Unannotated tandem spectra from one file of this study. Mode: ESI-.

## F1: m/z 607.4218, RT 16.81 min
{"peak_mz": [607.421],
 "relInt": [100]}

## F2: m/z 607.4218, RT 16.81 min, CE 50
{"peak_mz": [44.998, 607.422],
 "relInt": [64, 100]}

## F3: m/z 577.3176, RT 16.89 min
{"peak_mz": [577.320],
 "relInt": [100]}

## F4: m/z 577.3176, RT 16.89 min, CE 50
{"peak_mz": [577.319],
 "relInt": [100]}

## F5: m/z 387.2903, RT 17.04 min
{"peak_mz": [387.291],
 "relInt": [100]}

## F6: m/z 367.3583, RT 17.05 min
{"peak_mz": [367.358],
 "relInt": [100]}

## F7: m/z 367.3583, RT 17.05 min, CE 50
{"peak_mz": [323.332, 367.359],
 "relInt": [3, 100]}

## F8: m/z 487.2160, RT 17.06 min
{"peak_mz": [387.290, 388.294, 389.298],
 "relInt": [100, 23, 4]}

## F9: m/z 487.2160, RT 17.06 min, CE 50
{"peak_mz": [99.925, 487.211],
 "relInt": [50, 100]}

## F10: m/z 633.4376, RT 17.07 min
{"peak_mz": [633.438],
 "relInt": [100]}

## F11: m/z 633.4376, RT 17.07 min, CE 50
{"peak_mz": [134.037, 175.038, 193.049, 559.407, 560.410, 588.481, 633.433],
 "relInt": [18, 44, 14, 5, 12, 4, 100]}

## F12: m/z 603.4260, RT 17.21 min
{"peak_mz": [603.426],
 "relInt": [100]}
